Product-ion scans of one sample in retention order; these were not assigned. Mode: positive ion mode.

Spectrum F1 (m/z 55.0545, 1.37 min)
(55.0545;10000)
(53.0389;3472)
(53.0025;1702)
(51.0232;218)

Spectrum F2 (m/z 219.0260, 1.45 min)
(82.9448;10000)
(90.9766;3079)
(80.9477;343)

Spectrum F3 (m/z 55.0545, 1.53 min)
(55.0545;10000)
(53.0389;3594)
(53.0025;1718)
(51.0232;118)

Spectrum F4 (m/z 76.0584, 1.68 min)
(59.0732;10000)
(58.0654;9946)

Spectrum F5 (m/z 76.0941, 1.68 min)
(58.0654;10000)
(59.0732;9590)

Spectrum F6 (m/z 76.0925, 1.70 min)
(59.0732;10000)
(58.0654;9717)

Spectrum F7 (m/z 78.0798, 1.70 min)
(59.0732;10000)
(58.0653;9541)
(78.0796;4631)
(61.0798;2061)
(60.0720;1682)
(60.0658;647)
(61.0735;496)

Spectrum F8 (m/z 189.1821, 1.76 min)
(86.0599;10000)
(147.0247;1450)
(165.0355;515)
(179.0632;407)
(76.0758;390)
(132.0653;375)
(130.0860;335)
(68.0495;316)

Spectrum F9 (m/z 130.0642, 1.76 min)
(84.0635;10000)
(83.0603;2805)
(84.0577;1603)

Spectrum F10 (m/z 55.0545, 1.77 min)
(55.0545;10000)
(53.0389;4275)
(53.0025;1664)
(50.8012;297)

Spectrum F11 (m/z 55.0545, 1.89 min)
(55.0545;10000)
(53.0389;4458)
(53.0025;1659)
(51.0233;228)

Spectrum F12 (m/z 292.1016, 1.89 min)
(167.0337;10000)
(274.0914;9072)
(121.0282;7510)
(292.1044;6855)
(197.0441;6665)
(232.0811;4290)
(214.0705;4014)
(179.0336;3379)
(60.0446;3130)
(196.0603;2949)
(103.0389;2837)
(151.0388;2286)
(172.0601;2277)
(126.0548;1940)

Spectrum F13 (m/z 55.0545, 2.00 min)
(55.0545;10000)
(53.0389;3936)
(53.0025;1732)
(51.0232;236)

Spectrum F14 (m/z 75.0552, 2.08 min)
(58.0290;10000)
(57.0338;4758)
(75.0553;3340)
(72.9372;438)
(62.9899;330)
(55.0544;248)
(56.9425;211)

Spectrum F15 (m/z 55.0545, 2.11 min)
(55.0545;10000)
(53.0389;3623)
(53.0025;1655)
(51.0233;214)
(52.0281;89)

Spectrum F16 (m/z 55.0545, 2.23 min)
(55.0545;10000)
(53.0389;3611)
(53.0025;1757)
(51.0232;217)

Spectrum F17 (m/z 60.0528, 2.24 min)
(60.0810;10000)
(60.0527;3933)
(60.0446;3469)

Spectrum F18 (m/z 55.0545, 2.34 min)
(55.0545;10000)
(53.0389;3276)
(53.0025;1537)
(51.0233;136)

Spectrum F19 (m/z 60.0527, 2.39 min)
(60.0809;10000)
(60.0527;5425)
(60.0446;3652)

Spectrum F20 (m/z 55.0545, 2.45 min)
(55.0545;10000)
(53.0389;3594)
(53.0025;1663)
(51.0232;179)

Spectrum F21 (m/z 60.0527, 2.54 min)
(60.0527;10000)
(54.0058;83)

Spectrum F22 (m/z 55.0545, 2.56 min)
(55.0545;10000)
(53.0389;3606)
(53.0025;1619)
(51.0233;98)

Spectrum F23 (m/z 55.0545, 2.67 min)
(55.0545;10000)
(53.0389;4067)
(53.0025;1711)
(51.0233;194)

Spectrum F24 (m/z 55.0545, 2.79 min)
(55.0545;10000)
(53.0389;3472)
(53.0025;1528)
(51.0233;204)

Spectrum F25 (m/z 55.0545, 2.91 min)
(55.0545;10000)
(53.0389;3860)
(53.0025;1798)
(51.0233;307)

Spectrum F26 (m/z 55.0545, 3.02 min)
(55.0545;10000)
(53.0389;3892)
(53.0025;1595)
(51.0233;175)
(50.0155;93)

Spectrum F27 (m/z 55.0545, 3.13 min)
(55.0545;10000)
(53.0389;3674)
(53.0025;1283)
(51.0232;91)

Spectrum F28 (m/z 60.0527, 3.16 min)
(60.0527;10000)
(50.0581;104)

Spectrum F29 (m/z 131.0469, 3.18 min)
(85.0476;10000)
(84.0443;2764)

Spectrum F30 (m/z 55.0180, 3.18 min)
(53.0389;10000)
(53.0025;4683)
(55.0181;1797)
(51.0232;521)

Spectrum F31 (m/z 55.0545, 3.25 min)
(55.0545;10000)
(53.0389;3550)
(53.0025;1703)
(51.0232;205)

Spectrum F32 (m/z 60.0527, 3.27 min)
(60.0527;10000)
(54.0058;120)

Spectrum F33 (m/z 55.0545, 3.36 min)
(55.0545;10000)
(53.0389;3953)
(53.0025;1622)
(51.0233;262)

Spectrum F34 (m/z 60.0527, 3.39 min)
(60.0527;10000)
(54.0058;92)

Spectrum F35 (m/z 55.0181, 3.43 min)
(53.0389;10000)
(53.0025;4054)
(55.0181;2500)
(51.0233;286)

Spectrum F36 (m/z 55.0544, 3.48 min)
(55.0545;10000)
(53.0389;3667)
(53.0025;1481)
(51.0233;243)

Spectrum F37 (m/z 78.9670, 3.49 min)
(56.9650;10000)
(78.9670;8140)
(63.9437;5840)
(67.5098;3374)
(61.0398;3145)
(76.5151;2861)
(53.0025;2271)
(53.0389;1256)
(63.9978;1077)
(55.0182;641)
(58.5046;509)
(59.0493;484)
(52.0311;450)
(51.0233;433)

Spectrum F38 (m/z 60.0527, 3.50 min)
(60.0810;10000)
(60.0527;8442)
(60.0446;7534)
(59.9307;72)

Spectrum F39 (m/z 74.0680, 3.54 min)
(56.0578;10000)
(56.0497;4801)
(74.0679;3121)
(57.0337;1265)
(55.9347;503)
(57.0449;500)
(54.0422;450)
(55.8208;219)
(59.0449;217)
(58.2191;209)

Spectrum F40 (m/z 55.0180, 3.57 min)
(53.0389;10000)
(53.0025;4238)
(55.0181;2541)
(53.0138;583)
(51.0232;352)

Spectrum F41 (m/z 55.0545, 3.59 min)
(55.0545;10000)
(53.0389;3411)
(53.0025;1565)
(51.0232;256)

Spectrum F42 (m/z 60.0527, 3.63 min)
(60.0527;10000)
(54.0059;124)

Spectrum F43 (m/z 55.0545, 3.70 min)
(55.0545;10000)
(53.0389;4102)
(53.0025;1708)
(51.0233;294)

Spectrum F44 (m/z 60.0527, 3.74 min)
(60.0810;10000)
(60.0527;9683)
(60.0446;9092)

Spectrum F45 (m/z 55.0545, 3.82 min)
(55.0545;10000)
(53.0389;3750)
(53.0025;1456)
(51.0233;148)

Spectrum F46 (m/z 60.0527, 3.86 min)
(60.0527;10000)
(54.0058;86)

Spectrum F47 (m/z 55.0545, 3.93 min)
(55.0545;10000)
(53.0389;3508)
(53.0025;1870)
(51.0233;144)
(51.9293;87)
(50.9962;71)

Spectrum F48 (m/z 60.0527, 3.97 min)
(60.0527;10000)
(54.0059;121)

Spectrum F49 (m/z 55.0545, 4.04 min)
(55.0545;10000)
(53.0389;3225)
(53.0025;1458)
(51.0231;123)

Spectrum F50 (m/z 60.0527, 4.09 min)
(60.0527;10000)
(54.0057;109)
(55.9879;88)

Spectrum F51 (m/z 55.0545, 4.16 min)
(55.0545;10000)
(53.0389;3621)
(53.0025;1527)
(51.0232;130)

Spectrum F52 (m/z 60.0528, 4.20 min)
(60.0527;10000)
(54.0151;68)

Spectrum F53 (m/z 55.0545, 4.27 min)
(55.0545;10000)
(53.0389;3477)
(53.0025;1746)
(51.0233;112)

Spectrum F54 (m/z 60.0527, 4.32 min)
(60.0527;10000)
(54.0058;114)

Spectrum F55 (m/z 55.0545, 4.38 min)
(55.0545;10000)
(53.0389;3889)
(53.0025;1583)

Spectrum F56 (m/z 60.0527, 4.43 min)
(60.0527;10000)
(58.0369;104)

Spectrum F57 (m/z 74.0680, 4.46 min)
(56.0578;10000)
(74.0679;3035)
(56.0498;1564)
(57.0449;702)
(57.0337;548)
(54.0422;352)
(55.9346;295)

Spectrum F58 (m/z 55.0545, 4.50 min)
(55.0545;10000)
(53.0389;3564)
(53.0025;1364)
(51.0234;120)

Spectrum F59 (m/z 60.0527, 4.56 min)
(60.0527;10000)
(54.0058;171)

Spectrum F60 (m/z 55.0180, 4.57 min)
(53.0389;10000)
(53.0025;5161)
(55.0181;1868)
(51.0232;436)

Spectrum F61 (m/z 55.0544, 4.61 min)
(55.0545;10000)
(53.0389;3518)
(53.0025;1671)
(51.0233;169)
(50.0151;90)

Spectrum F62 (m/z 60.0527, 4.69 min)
(60.0527;10000)
(54.0060;171)

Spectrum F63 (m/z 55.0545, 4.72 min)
(55.0545;10000)
(53.0389;3706)
(53.0025;1522)
(51.0233;281)

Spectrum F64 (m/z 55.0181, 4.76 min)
(53.0389;10000)
(53.0025;4695)
(55.0181;1801)
(51.0234;235)

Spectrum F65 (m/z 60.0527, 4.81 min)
(60.0527;10000)
(54.0059;112)

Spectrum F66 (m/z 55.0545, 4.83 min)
(55.0545;10000)
(53.0388;3047)
(53.0025;1636)
(51.0232;86)

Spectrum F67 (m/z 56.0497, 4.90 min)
(56.0497;10000)
(54.0422;350)
(54.0058;131)

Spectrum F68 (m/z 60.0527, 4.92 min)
(60.0527;10000)
(54.0059;154)
(57.9351;63)

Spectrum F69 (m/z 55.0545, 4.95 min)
(55.0545;10000)
(53.0389;3560)
(53.0025;1488)
(51.0232;157)

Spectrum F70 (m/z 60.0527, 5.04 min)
(60.0527;10000)
(54.0057;82)

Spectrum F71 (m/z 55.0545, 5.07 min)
(55.0545;10000)
(53.0389;4028)
(53.0025;1831)
(51.0232;196)

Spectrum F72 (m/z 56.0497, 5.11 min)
(56.0497;10000)
(54.0422;427)
(54.0058;170)
(53.0025;85)

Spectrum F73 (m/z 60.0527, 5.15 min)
(60.0527;10000)
(54.0059;215)
(50.0074;60)

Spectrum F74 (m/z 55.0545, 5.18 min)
(55.0545;10000)
(53.0389;3870)
(53.0025;1595)
(51.0232;89)

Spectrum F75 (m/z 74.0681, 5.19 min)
(56.0578;10000)
(74.0680;2876)
(56.0498;1274)
(54.0422;502)
(57.0337;456)
(57.0449;288)
(55.9346;216)

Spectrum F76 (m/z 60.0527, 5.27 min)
(60.0527;10000)
(53.9335;82)

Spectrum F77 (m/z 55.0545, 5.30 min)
(55.0545;10000)
(53.0389;3879)
(53.0025;1617)
(51.0233;144)
(51.8935;95)

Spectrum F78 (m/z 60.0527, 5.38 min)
(60.0527;10000)
(54.0059;96)
(56.0349;58)

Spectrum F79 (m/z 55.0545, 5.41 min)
(55.0545;10000)
(53.0389;3228)
(53.0025;1443)
(51.0232;131)

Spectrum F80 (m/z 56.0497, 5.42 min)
(56.0498;10000)
(54.0423;421)
(54.0058;151)

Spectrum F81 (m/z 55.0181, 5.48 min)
(53.0389;10000)
(53.0025;4479)
(55.0181;2036)
(51.0232;505)

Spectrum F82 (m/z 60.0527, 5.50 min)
(60.0527;10000)
(60.0809;6831)
(60.0446;5425)
(59.9613;98)

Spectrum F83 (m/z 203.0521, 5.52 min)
(203.0524;10000)
(100.0759;1482)
(71.0605;925)
(71.0683;745)
(65.8996;729)
(96.9866;724)
(141.1532;701)
(162.8812;670)
(54.0078;649)
(52.9084;541)

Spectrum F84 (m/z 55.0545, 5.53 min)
(55.0545;10000)
(53.0389;3718)
(53.0025;1489)
(51.0233;115)

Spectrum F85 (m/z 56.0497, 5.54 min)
(56.0497;10000)
(54.0422;465)
(54.0059;152)

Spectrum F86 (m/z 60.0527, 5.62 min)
(60.0527;10000)
(54.0058;88)

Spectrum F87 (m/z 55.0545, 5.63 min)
(55.0545;10000)
(53.0389;3572)
(53.0025;1375)
(51.0232;175)

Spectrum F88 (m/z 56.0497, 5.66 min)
(56.0497;10000)
(54.0422;573)
(54.0058;186)
(53.0023;79)

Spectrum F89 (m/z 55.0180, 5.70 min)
(53.0389;10000)
(53.0025;3839)
(55.0181;1638)
(51.0232;464)

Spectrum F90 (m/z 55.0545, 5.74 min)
(55.0545;10000)
(53.0389;3611)
(53.0025;1411)
(51.0233;179)

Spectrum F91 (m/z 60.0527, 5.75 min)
(60.0527;10000)
(54.0058;105)
(50.0092;76)

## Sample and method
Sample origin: Homo sapiens
Preparation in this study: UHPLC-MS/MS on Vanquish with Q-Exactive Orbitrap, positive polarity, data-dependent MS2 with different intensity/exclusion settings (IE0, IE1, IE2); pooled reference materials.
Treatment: nonsmokers
Method: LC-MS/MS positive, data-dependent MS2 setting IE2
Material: urine
Study: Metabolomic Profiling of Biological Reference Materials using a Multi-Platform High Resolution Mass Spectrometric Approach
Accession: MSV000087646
